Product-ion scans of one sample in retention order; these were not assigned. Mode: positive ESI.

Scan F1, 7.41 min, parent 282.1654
<peaks>
(120.056) 100
(183.067) 78
(226.098) 55
(107.085) 47
(180.081) 45
(165.060) 39
(128.855) 38
(136.925) 34
(107.054) 32
(224.106) 32
(266.126) 32
(209.089) 31
(170.093) 31
(161.087) 30
(129.060) 29
(158.103) 28
(205.127) 28
(121.062) 28
</peaks>

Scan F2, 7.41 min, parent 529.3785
<peaks>
(184.893) 100
(302.192) 73
(527.321) 70
(484.385) 62
(252.138) 60
(483.373) 60
(208.111) 57
(414.368) 57
(383.257) 56
(462.504) 56
(238.111) 53
(424.382) 53
(220.176) 52
(322.149) 52
(194.089) 51
(331.178) 51
(380.294) 48
(298.155) 47
</peaks>

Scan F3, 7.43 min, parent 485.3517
<peaks>
(48.963) 100
(117.090) 87
(442.363) 87
(224.026) 85
(191.106) 80
(213.123) 76
(272.227) 76
(284.164) 76
(275.171) 73
(483.347) 73
(262.127) 69
(284.805) 65
(120.052) 64
(181.083) 64
(149.133) 62
(371.208) 60
(419.680) 60
(439.679) 60
</peaks>

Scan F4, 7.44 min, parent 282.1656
<peaks>
(120.056) 100
(226.098) 73
(183.069) 57
(155.067) 46
(135.082) 43
(103.059) 39
(107.053) 38
(80.048) 33
(266.134) 31
(87.946) 27
(196.071) 27
(93.070) 26
(132.080) 26
(198.108) 26
(209.103) 25
(75.932) 25
(92.051) 24
(117.070) 24
</peaks>

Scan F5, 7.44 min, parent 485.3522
<peaks>
(112.970) 100
(123.098) 89
(259.171) 88
(217.034) 86
(394.248) 84
(184.876) 81
(350.041) 79
(310.157) 70
(138.987) 67
(259.212) 67
(421.247) 67
(443.192) 67
(199.118) 65
(483.365) 65
(293.810) 61
(160.067) 58
(200.809) 58
(161.093) 51
</peaks>

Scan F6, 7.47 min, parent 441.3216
<peaks>
(441.321) 100
(173.124) 27
(334.792) 26
(410.779) 26
(179.035) 25
(397.194) 25
(92.106) 24
(224.149) 24
(399.243) 24
(93.077) 24
(177.165) 24
(224.012) 24
(438.399) 23
(61.895) 22
(244.088) 21
(374.159) 21
(199.132) 21
(292.842) 21
</peaks>

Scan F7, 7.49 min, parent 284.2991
<peaks>
(185.119) 100
(198.226) 63
(268.924) 63
(186.107) 59
(155.078) 58
(112.088) 56
(172.117) 56
(118.007) 53
(173.119) 52
(209.118) 51
(116.104) 50
(212.145) 50
(266.290) 50
(131.062) 49
(249.132) 49
(132.085) 48
(196.119) 48
(116.972) 46
</peaks>

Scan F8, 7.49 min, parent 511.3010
<peaks>
(275.120) 100
(229.153) 57
(151.118) 29
(187.070) 29
(248.153) 27
(276.120) 25
(140.003) 24
(175.107) 24
(135.004) 23
(162.907) 23
(361.798) 23
(188.865) 22
(206.118) 22
(189.155) 22
(429.317) 21
(80.033) 21
(112.901) 21
(482.298) 21
</peaks>

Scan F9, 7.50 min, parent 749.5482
<peaks>
(315.063) 100
(746.379) 100
(709.377) 93
(739.815) 91
(216.161) 90
(746.450) 88
(283.041) 84
(122.966) 83
(203.089) 78
(264.886) 76
(385.247) 76
(569.423) 76
(618.851) 76
(623.295) 76
(712.411) 76
(747.984) 76
(320.865) 74
(475.157) 74
</peaks>

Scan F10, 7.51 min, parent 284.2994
<peaks>
(102.089) 100
(184.117) 72
(120.915) 67
(188.073) 66
(254.178) 62
(121.102) 61
(172.114) 59
(144.141) 55
(185.123) 55
(205.864) 54
(134.103) 52
(202.868) 52
(150.090) 51
(214.118) 49
(102.111) 48
(223.791) 46
(92.059) 45
(135.117) 45
</peaks>

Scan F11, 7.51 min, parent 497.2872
<peaks>
(497.281) 100
(441.218) 37
(495.274) 18
(435.213) 17
(215.895) 16
(245.050) 15
(192.112) 13
(275.118) 12
(459.221) 12
(108.075) 12
(191.910) 12
(441.794) 12
(252.050) 12
(442.214) 12
(385.153) 12
(357.973) 11
(446.475) 11
(451.354) 11
</peaks>

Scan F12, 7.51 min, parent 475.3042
<peaks>
(251.047) 100
(307.109) 63
(363.168) 34
(252.051) 29
(308.111) 9
(364.179) 8
(142.852) 7
(238.127) 7
(266.193) 7
(352.907) 7
(203.217) 6
(61.911) 6
(431.815) 6
(56.003) 5
(182.882) 5
(325.114) 5
(362.798) 5
(221.991) 5
</peaks>

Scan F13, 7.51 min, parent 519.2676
<peaks>
(519.262) 100
(503.233) 10
(517.375) 8
(363.172) 8
(486.455) 6
(516.355) 6
(307.109) 6
(381.290) 6
(419.216) 6
(479.274) 6
(108.945) 6
(177.133) 5
(492.536) 5
(502.908) 5
(271.243) 5
(296.155) 5
(149.128) 5
(291.111) 5
</peaks>

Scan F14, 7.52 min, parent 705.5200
<peaks>
(670.573) 100
(277.205) 92
(276.050) 90
(226.953) 88
(332.821) 88
(449.284) 88
(383.144) 87
(626.414) 83
(255.070) 81
(440.202) 81
(688.539) 75
(283.182) 73
(662.449) 73
(688.310) 73
(482.298) 71
(620.391) 71
(221.141) 69
(330.292) 69
</peaks>

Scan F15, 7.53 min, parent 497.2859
<peaks>
(441.212) 100
(495.267) 85
(442.216) 52
(262.975) 46
(385.148) 46
(223.095) 41
(386.165) 41
(231.133) 39
(250.227) 39
(288.204) 39
(435.230) 39
(364.164) 38
(229.152) 36
(245.127) 36
(400.784) 36
(493.751) 36
(218.152) 35
(235.054) 35
</peaks>

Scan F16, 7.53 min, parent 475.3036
<peaks>
(251.047) 100
(307.110) 85
(363.173) 40
(252.051) 16
(308.116) 14
(364.173) 11
(175.017) 10
(345.158) 10
(473.346) 9
(401.222) 8
(289.099) 7
(402.226) 7
(61.914) 5
(239.113) 5
(86.982) 5
(153.070) 5
(218.182) 5
(262.172) 5
</peaks>

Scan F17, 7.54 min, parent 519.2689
<peaks>
(479.270) 100
(480.272) 58
(517.367) 17
(253.987) 13
(257.070) 13
(404.242) 11
(467.396) 10
(479.328) 10
(125.009) 9
(479.112) 9
(258.044) 9
(481.275) 9
(514.593) 9
(516.436) 9
(196.961) 9
(344.722) 9
(223.125) 9
(232.008) 9
</peaks>

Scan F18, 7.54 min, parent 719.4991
<peaks>
(719.489) 100
(519.260) 85
(209.164) 27
(679.414) 26
(430.724) 24
(566.690) 24
(343.913) 23
(246.154) 20
(440.197) 20
(131.080) 20
(433.273) 20
(273.204) 19
(339.088) 19
(661.502) 19
(173.117) 19
(521.255) 19
(296.819) 18
(311.185) 18
</peaks>

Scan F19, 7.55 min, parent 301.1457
<peaks>
(286.217) 100
(272.206) 22
(287.266) 16
(188.122) 15
(217.873) 14
(214.118) 14
(270.195) 14
(146.062) 13
(247.182) 13
(252.894) 13
(245.174) 13
(287.221) 13
(243.168) 12
(121.110) 12
(174.092) 12
(258.174) 12
(134.064) 12
(188.100) 12
</peaks>

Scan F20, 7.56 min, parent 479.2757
<peaks>
(251.045) 100
(252.051) 87
(253.051) 38
(364.173) 27
(348.149) 20
(147.120) 20
(205.148) 20
(365.182) 19
(133.075) 18
(151.086) 18
(290.096) 18
(355.252) 18
(114.955) 18
(325.674) 17
(93.058) 16
(246.179) 16
(352.197) 16
(380.007) 15
</peaks>

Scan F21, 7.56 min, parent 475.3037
<peaks>
(251.046) 100
(307.107) 67
(363.171) 33
(308.113) 18
(252.050) 14
(401.220) 11
(346.160) 10
(253.051) 9
(473.356) 8
(402.245) 8
(147.121) 8
(364.175) 7
(472.371) 7
(175.020) 7
(419.244) 6
(92.091) 6
(295.723) 6
(219.958) 6
</peaks>

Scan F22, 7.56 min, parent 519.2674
<peaks>
(519.261) 100
(479.267) 19
(480.271) 12
(503.225) 6
(505.245) 6
(517.367) 5
(421.153) 5
(419.248) 5
(465.857) 4
(407.212) 4
(307.100) 4
(307.120) 4
(463.408) 4
(479.008) 4
(191.919) 4
(289.083) 4
(330.331) 4
(258.146) 4
</peaks>

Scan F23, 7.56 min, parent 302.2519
<peaks>
(302.248) 100
(286.218) 54
(230.154) 20
(287.220) 18
(214.120) 12
(288.223) 11
(270.189) 10
(91.054) 9
(232.169) 8
(299.948) 8
(188.108) 8
(212.241) 7
(272.204) 7
(188.231) 7
(172.107) 7
(273.200) 7
(184.111) 7
(130.835) 6
</peaks>

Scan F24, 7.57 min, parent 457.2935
<peaks>
(345.161) 100
(289.102) 52
(455.358) 49
(401.229) 38
(301.142) 37
(182.890) 35
(399.287) 35
(397.789) 31
(115.055) 30
(290.113) 28
(119.084) 27
(183.952) 26
(235.792) 24
(71.058) 24
(347.158) 23
(454.429) 23
(152.964) 22
(269.179) 22
</peaks>

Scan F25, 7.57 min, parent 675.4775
<peaks>
(520.271) 100
(401.246) 77
(552.374) 69
(192.123) 68
(673.085) 68
(350.876) 60
(291.851) 58
(366.393) 57
(349.383) 56
(331.182) 55
(383.145) 53
(673.486) 53
(496.404) 52
(672.414) 52
(372.252) 51
(404.366) 51
(332.291) 49
(567.391) 48
</peaks>

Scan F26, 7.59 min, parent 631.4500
<peaks>
(631.442) 100
(610.408) 13
(116.995) 12
(321.036) 12
(472.262) 12
(158.096) 12
(327.872) 12
(144.082) 12
(186.890) 11
(587.410) 11
(327.217) 10
(533.357) 10
(544.148) 10
(629.442) 10
(251.096) 10
(521.142) 10
(171.140) 10
(270.149) 10
</peaks>

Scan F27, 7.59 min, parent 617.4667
<peaks>
(617.459) 100
(397.317) 28
(615.730) 28
(614.397) 25
(287.721) 23
(520.306) 23
(487.179) 23
(615.404) 23
(185.085) 22
(503.314) 22
(508.991) 22
(360.980) 20
(416.689) 20
(498.283) 20
(237.114) 20
(615.477) 20
(431.323) 19
(147.094) 19
</peaks>

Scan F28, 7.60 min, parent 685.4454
<peaks>
(685.436) 100
(683.431) 10
(519.259) 9
(97.063) 7
(380.251) 6
(555.212) 6
(462.521) 6
(136.958) 6
(235.239) 6
(641.447) 6
(683.653) 6
(307.775) 6
(199.014) 5
(184.898) 5
(274.145) 5
(682.440) 5
(129.987) 5
(101.096) 5
</peaks>

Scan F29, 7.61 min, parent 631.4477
<peaks>
(259.039) 100
(177.092) 89
(628.717) 86
(446.294) 83
(521.183) 77
(319.181) 74
(266.989) 73
(573.138) 73
(149.065) 71
(585.431) 70
(628.887) 68
(628.757) 67
(342.708) 65
(103.079) 64
(109.105) 64
(374.464) 64
(117.051) 61
(615.409) 61
</peaks>

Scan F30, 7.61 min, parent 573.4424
<peaks>
(149.075) 100
(301.207) 89
(266.911) 87
(485.064) 87
(337.006) 83
(189.089) 80
(291.094) 80
(202.899) 78
(571.523) 78
(79.090) 76
(132.983) 76
(450.175) 74
(458.259) 72
(570.848) 72
(440.034) 70
(332.821) 67
(333.188) 67
(126.894) 65
</peaks>

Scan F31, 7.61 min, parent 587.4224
<peaks>
(129.987) 100
(542.428) 100
(199.076) 98
(568.335) 93
(125.943) 90
(212.142) 84
(253.917) 84
(568.392) 81
(541.422) 76
(301.145) 74
(519.257) 74
(519.296) 74
(301.207) 72
(336.199) 72
(524.829) 72
(255.194) 69
(545.366) 69
(224.885) 67
</peaks>

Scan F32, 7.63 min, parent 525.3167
<peaks>
(275.122) 100
(525.312) 61
(522.274) 42
(370.289) 34
(184.887) 28
(214.972) 27
(247.154) 25
(252.268) 25
(120.859) 24
(229.151) 23
(133.097) 23
(226.989) 23
(447.270) 21
(224.143) 21
(227.199) 21
(225.077) 20
(444.325) 20
(523.430) 20
</peaks>

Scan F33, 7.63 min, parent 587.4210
<peaks>
(587.412) 100
(520.257) 19
(519.269) 18
(65.081) 15
(209.029) 15
(129.985) 15
(468.051) 15
(184.893) 13
(548.988) 13
(156.985) 13
(213.111) 13
(401.302) 13
(585.381) 12
(386.185) 12
(423.125) 12
(193.087) 12
(497.283) 12
(162.907) 11
</peaks>

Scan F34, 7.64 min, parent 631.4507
<peaks>
(133.080) 100
(281.066) 98
(255.990) 94
(617.500) 94
(123.123) 93
(172.084) 89
(430.258) 87
(402.056) 83
(628.728) 83
(627.905) 82
(244.140) 80
(170.966) 78
(355.181) 78
(232.078) 76
(236.162) 76
(587.015) 76
(83.097) 74
(303.856) 72
</peaks>

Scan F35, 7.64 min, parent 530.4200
<peaks>
(482.381) 100
(191.181) 96
(201.106) 95
(270.297) 84
(223.887) 82
(425.117) 77
(486.227) 77
(105.073) 75
(499.357) 75
(375.238) 71
(247.095) 70
(163.146) 68
(200.945) 66
(206.112) 66
(246.123) 66
(277.030) 66
(361.083) 64
(499.073) 64
</peaks>

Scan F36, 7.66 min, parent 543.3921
<peaks>
(531.916) 100
(497.292) 55
(181.196) 52
(119.084) 50
(506.333) 49
(224.131) 48
(138.900) 46
(518.819) 45
(202.896) 44
(249.079) 44
(219.074) 43
(502.395) 43
(463.781) 42
(511.659) 42
(541.284) 42
(163.085) 39
(345.803) 39
(472.445) 39
</peaks>

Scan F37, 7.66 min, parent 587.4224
<peaks>
(519.260) 100
(166.185) 50
(536.654) 48
(501.258) 44
(360.323) 43
(332.273) 42
(333.130) 41
(459.236) 40
(585.406) 38
(250.164) 35
(319.804) 35
(216.030) 34
(571.472) 34
(325.815) 33
(184.888) 32
(484.337) 32
(520.273) 32
(585.854) 32
</peaks>

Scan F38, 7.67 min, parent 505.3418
<peaks>
(505.337) 100
(439.697) 32
(383.230) 32
(253.870) 30
(503.417) 27
(337.888) 26
(237.145) 25
(371.154) 24
(502.833) 24
(151.194) 23
(465.360) 23
(184.887) 22
(230.190) 22
(487.496) 22
(317.338) 21
(132.990) 20
(284.285) 20
(502.395) 20
</peaks>

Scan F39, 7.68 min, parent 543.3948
<peaks>
(543.387) 100
(434.243) 16
(420.387) 14
(392.689) 13
(283.273) 12
(107.965) 11
(541.312) 11
(109.120) 11
(361.314) 11
(506.423) 10
(207.065) 10
(265.298) 10
(318.211) 10
(414.251) 10
(517.374) 10
(236.077) 9
(265.956) 9
(508.234) 9
</peaks>

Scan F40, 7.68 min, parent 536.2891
<peaks>
(268.079) 100
(296.075) 91
(267.072) 57
(368.096) 48
(369.114) 43
(203.194) 39
(533.370) 36
(236.106) 35
(269.077) 34
(282.280) 34
(534.336) 34
(288.095) 32
(321.097) 32
(216.237) 31
(297.065) 31
(294.100) 31
(299.101) 30
(306.099) 29
</peaks>

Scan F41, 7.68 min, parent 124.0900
<peaks>
(106.069) 100
(107.075) 77
(60.054) 54
(108.077) 34
(62.001) 33
(93.060) 28
</peaks>

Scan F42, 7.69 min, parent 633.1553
<peaks>
(631.438) 100
(633.156) 95
(631.367) 87
(97.057) 38
(288.249) 37
(164.923) 35
(213.068) 32
(357.266) 31
(149.949) 30
(291.080) 30
(301.153) 30
(357.074) 30
(189.141) 29
(613.698) 29
(484.355) 28
(212.130) 28
(377.134) 27
(201.052) 26
</peaks>

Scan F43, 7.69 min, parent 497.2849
<peaks>
(453.361) 100
(158.959) 90
(477.272) 87
(270.111) 84
(370.220) 82
(173.044) 76
(186.132) 71
(493.301) 68
(172.863) 66
(401.179) 65
(282.135) 63
(442.209) 63
(107.086) 61
(171.117) 61
(471.801) 61
(185.896) 60
(252.135) 60
(205.998) 58
</peaks>

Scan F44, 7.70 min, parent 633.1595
<peaks>
(631.435) 100
(226.951) 61
(357.069) 57
(346.805) 41
(225.041) 40
(299.055) 40
(631.403) 39
(564.258) 37
(284.812) 37
(360.036) 37
(175.943) 36
(266.079) 34
(285.020) 34
(205.119) 33
(223.069) 33
(226.872) 32
(330.907) 32
(358.067) 32
</peaks>

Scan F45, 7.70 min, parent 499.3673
<peaks>
(499.362) 100
(456.174) 14
(441.209) 13
(182.086) 13
(90.983) 12
(177.165) 12
(180.094) 12
(200.153) 12
(161.141) 11
(210.149) 11
(331.182) 11
(497.254) 11
(346.791) 11
(496.324) 11
(204.134) 10
(355.049) 10
(145.906) 10
(352.238) 10
</peaks>

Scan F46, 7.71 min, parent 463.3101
<peaks>
(463.303) 100
(425.289) 49
(258.188) 48
(423.263) 47
(145.095) 41
(185.120) 41
(328.013) 39
(184.885) 37
(281.056) 37
(314.180) 36
(445.340) 36
(345.248) 36
(179.987) 35
(388.190) 35
(220.233) 34
(353.192) 34
(282.145) 33
(101.056) 32
</peaks>

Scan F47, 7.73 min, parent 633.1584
<peaks>
(633.156) 100
(631.421) 70
(342.016) 32
(158.962) 30
(392.425) 30
(610.900) 30
(138.851) 29
(162.019) 29
(593.470) 29
(619.118) 28
(166.062) 28
(285.868) 28
(301.152) 28
(98.887) 27
(326.983) 27
(332.342) 27
(459.385) 26
(227.115) 26
</peaks>

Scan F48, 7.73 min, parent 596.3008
<peaks>
(497.284) 100
(226.954) 48
(222.825) 44
(450.745) 44
(385.165) 43
(395.166) 43
(441.230) 43
(594.110) 43
(100.021) 43
(449.327) 42
(123.116) 40
(211.117) 40
(366.340) 40
(311.846) 39
(254.854) 38
(185.985) 36
(238.111) 36
(144.927) 35
</peaks>

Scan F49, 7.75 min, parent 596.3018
<peaks>
(596.294) 100
(497.268) 13
(283.256) 7
(184.885) 6
(498.294) 6
(442.214) 6
(213.127) 5
(309.112) 5
(441.222) 5
(171.844) 5
(553.371) 5
(141.015) 5
(416.251) 5
(276.120) 5
(467.311) 5
(401.274) 4
(170.017) 4
(338.341) 4
</peaks>

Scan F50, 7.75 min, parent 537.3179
<peaks>
(537.311) 100
(329.088) 5
(534.153) 4
(190.172) 4
(268.085) 4
(119.049) 4
(215.132) 4
(166.956) 4
(282.278) 3
(511.339) 3
(349.167) 3
(439.338) 3
(471.070) 3
(313.771) 3
(379.251) 3
(506.373) 3
(534.324) 3
(175.028) 3
</peaks>

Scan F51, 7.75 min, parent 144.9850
<peaks>
(103.958) 100
(121.965) 77
(132.069) 41
(120.081) 38
(131.058) 31
(71.979) 31
(94.883) 30
(84.029) 28
</peaks>

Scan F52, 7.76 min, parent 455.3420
<peaks>
(359.006) 100
(235.132) 95
(192.015) 84
(453.365) 79
(206.055) 78
(412.382) 78
(240.911) 76
(184.130) 73
(390.039) 73
(190.018) 68
(208.034) 68
(270.192) 68
(242.186) 67
(376.040) 67
(123.085) 63
(196.004) 63
(339.015) 63
(191.024) 62
</peaks>

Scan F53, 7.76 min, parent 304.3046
<peaks>
(91.057) 100
(212.239) 79
(116.065) 57
(134.099) 56
(190.131) 53
(210.126) 53
(187.105) 50
(200.127) 50
(213.241) 49
(181.105) 46
(266.167) 44
(273.214) 42
(107.076) 41
(292.096) 40
(234.123) 38
(265.178) 37
(208.867) 35
(91.004) 34
</peaks>

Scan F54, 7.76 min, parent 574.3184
<peaks>
(537.308) 100
(537.221) 46
(571.971) 43
(260.191) 38
(119.093) 35
(147.113) 35
(196.939) 35
(132.855) 34
(228.858) 34
(243.134) 33
(185.892) 32
(193.037) 32
(348.183) 32
(364.263) 31
(370.167) 31
(299.066) 28
(459.134) 28
(116.021) 27
</peaks>

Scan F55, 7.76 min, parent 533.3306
<peaks>
(403.202) 100
(412.301) 62
(215.796) 59
(347.138) 50
(291.075) 44
(371.274) 44
(183.189) 43
(531.447) 42
(197.037) 40
(490.458) 39
(329.083) 38
(135.117) 35
(379.247) 35
(511.973) 35
(531.342) 35
(426.792) 34
(475.295) 33
(292.086) 32
</peaks>

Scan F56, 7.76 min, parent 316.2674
<peaks>
(154.015) 100
(260.060) 84
(300.232) 50
(197.082) 38
(274.093) 30
(262.068) 29
(226.225) 25
(105.049) 25
(232.066) 25
(147.079) 24
(106.073) 23
(180.083) 23
(126.012) 23
(200.113) 23
(234.218) 23
(119.104) 22
(263.075) 22
(236.095) 22
</peaks>

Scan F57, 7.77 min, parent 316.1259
<peaks>
(197.086) 100
(260.064) 96
(262.048) 70
(154.017) 66
(156.014) 51
(300.089) 51
(119.084) 31
(145.109) 31
(314.184) 31
(263.058) 30
(148.102) 30
(232.200) 29
(120.090) 28
(201.044) 27
(215.046) 26
(177.067) 26
(225.124) 26
(286.225) 26
</peaks>

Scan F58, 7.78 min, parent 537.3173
<peaks>
(329.074) 100
(226.953) 76
(162.874) 69
(162.895) 68
(408.791) 68
(522.215) 68
(129.994) 63
(199.107) 63
(285.017) 63
(363.079) 61
(249.155) 59
(251.097) 59
(279.204) 58
(372.038) 56
(446.867) 55
(200.866) 53
(432.333) 51
(336.820) 49
</peaks>

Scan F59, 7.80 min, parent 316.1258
<peaks>
(107.049) 100
(260.056) 84
(154.017) 69
(126.013) 57
(217.037) 57
(154.066) 43
(261.070) 43
(167.037) 41
(197.081) 41
(122.074) 39
(123.086) 37
(141.019) 35
(181.108) 34
(210.096) 30
(116.065) 29
(237.122) 29
(100.995) 29
(119.104) 29
</peaks>

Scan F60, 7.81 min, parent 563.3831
<peaks>
(563.377) 100
(181.134) 39
(560.396) 39
(255.064) 31
(542.967) 31
(257.166) 31
(216.902) 30
(337.003) 29
(283.263) 28
(405.280) 28
(133.071) 28
(339.111) 28
(159.122) 27
(277.146) 27
(197.082) 26
(161.137) 25
(418.125) 25
(483.405) 25
</peaks>

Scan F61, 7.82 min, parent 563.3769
<peaks>
(563.374) 100
(561.386) 95
(560.371) 42
(561.343) 39
(107.967) 36
(179.083) 36
(347.177) 31
(312.169) 28
(393.207) 28
(184.891) 27
(560.827) 27
(310.312) 26
(534.108) 26
(208.063) 26
(429.350) 25
(497.474) 25
(560.487) 25
(561.468) 25
</peaks>

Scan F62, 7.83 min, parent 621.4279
<peaks>
(340.363) 100
(387.231) 81
(619.379) 78
(121.076) 71
(179.099) 71
(137.128) 66
(284.823) 66
(580.999) 64
(413.280) 63
(351.198) 62
(150.105) 58
(579.498) 56
(589.352) 56
(201.069) 55
(423.170) 55
(365.152) 53
(369.199) 52
(619.515) 52
</peaks>

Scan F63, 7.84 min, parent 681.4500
<peaks>
(679.461) 100
(223.149) 87
(681.443) 75
(495.266) 52
(608.401) 40
(440.199) 37
(551.706) 34
(439.195) 33
(101.058) 33
(619.684) 31
(641.912) 31
(267.188) 30
(235.093) 29
(678.464) 29
(340.365) 28
(383.145) 27
(200.142) 27
(318.243) 27
</peaks>

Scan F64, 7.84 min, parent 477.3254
<peaks>
(153.052) 100
(251.043) 77
(475.326) 51
(422.155) 37
(429.342) 37
(74.994) 32
(333.161) 32
(109.074) 30
(136.111) 30
(206.147) 30
(304.293) 30
(62.051) 27
(318.964) 26
(437.300) 26
(155.058) 26
(175.026) 26
(316.194) 26
(226.171) 25
</peaks>

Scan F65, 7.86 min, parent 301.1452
<peaks>
(212.245) 100
(184.106) 78
(212.145) 46
(119.069) 41
(227.160) 41
(165.074) 40
(244.091) 40
(214.159) 39
(226.156) 39
(197.111) 39
(229.017) 39
(210.132) 38
(228.093) 38
(187.138) 36
(95.081) 35
(117.073) 35
(141.038) 34
(227.127) 34
</peaks>

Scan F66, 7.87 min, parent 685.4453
<peaks>
(683.424) 100
(670.452) 58
(681.409) 56
(670.686) 55
(227.181) 47
(433.301) 46
(614.714) 46
(627.536) 45
(447.291) 44
(603.392) 44
(368.697) 42
(390.244) 42
(524.086) 42
(167.064) 41
(683.532) 41
(683.800) 41
(223.074) 40
(437.425) 40
</peaks>

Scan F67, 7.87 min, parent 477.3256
<peaks>
(153.055) 100
(365.203) 57
(171.065) 36
(154.058) 33
(475.321) 31
(125.058) 30
(474.346) 27
(118.053) 26
(365.174) 26
(135.071) 25
(250.176) 25
(340.762) 24
(435.254) 23
(208.135) 23
(417.299) 23
(121.078) 22
(126.063) 22
(171.109) 22
</peaks>

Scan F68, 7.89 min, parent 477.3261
<peaks>
(125.061) 100
(153.056) 98
(365.191) 92
(475.331) 77
(126.063) 67
(305.169) 52
(417.283) 46
(202.098) 41
(437.279) 38
(171.060) 37
(282.168) 37
(135.046) 36
(226.018) 36
(364.164) 34
(81.083) 33
(183.019) 33
(296.104) 33
(140.986) 32
</peaks>

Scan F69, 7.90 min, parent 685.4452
<peaks>
(683.461) 100
(583.352) 67
(316.166) 64
(342.215) 61
(441.280) 60
(327.203) 59
(682.428) 57
(195.075) 55
(553.343) 53
(115.077) 52
(129.989) 51
(221.090) 51
(598.387) 51
(398.425) 50
(159.139) 49
(348.153) 49
(376.238) 49
(289.013) 48
</peaks>

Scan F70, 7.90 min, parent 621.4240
<peaks>
(621.416) 100
(309.926) 15
(475.287) 14
(619.443) 14
(425.252) 14
(618.752) 14
(409.154) 13
(618.418) 13
(317.182) 12
(163.121) 12
(261.084) 12
(512.875) 12
(250.895) 11
(340.340) 11
(214.960) 11
(188.097) 10
(196.119) 10
(162.813) 10
</peaks>

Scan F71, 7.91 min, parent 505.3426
<peaks>
(315.794) 100
(440.895) 59
(467.324) 59
(503.246) 59
(215.168) 58
(240.143) 58
(468.314) 57
(463.297) 56
(346.773) 53
(460.316) 53
(292.879) 52
(440.273) 52
(122.094) 51
(307.321) 48
(326.807) 48
(503.310) 48
(295.912) 47
(502.361) 45
</peaks>

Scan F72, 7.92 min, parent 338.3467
<peaks>
(256.262) 100
(258.275) 28
(257.261) 27
(265.152) 23
(109.101) 20
(114.092) 18
(209.164) 18
(324.168) 18
(172.113) 18
(293.139) 18
(199.132) 17
(252.085) 17
(107.084) 17
(177.162) 17
(97.065) 17
(136.118) 17
(149.136) 17
(175.123) 17
</peaks>

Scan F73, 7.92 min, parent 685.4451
<peaks>
(685.436) 100
(683.436) 24
(167.033) 15
(143.102) 15
(312.299) 14
(566.364) 14
(683.650) 14
(297.146) 14
(551.324) 13
(655.430) 13
(359.030) 13
(561.359) 13
(325.987) 13
(342.011) 13
(149.053) 12
(184.095) 12
(279.214) 12
(519.250) 12
</peaks>

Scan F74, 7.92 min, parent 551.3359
<peaks>
(385.197) 100
(549.358) 97
(275.132) 76
(217.064) 75
(391.274) 71
(475.396) 71
(471.209) 65
(117.958) 63
(278.154) 63
(464.390) 63
(158.964) 62
(254.880) 62
(438.242) 62
(452.522) 62
(400.279) 59
(511.398) 59
(129.988) 57
(286.201) 57
</peaks>

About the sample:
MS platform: maXis
Run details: extract: methanol; run type: standard; dose: 10 µM
Project: NIH Pharmacologically Active Library
Accession: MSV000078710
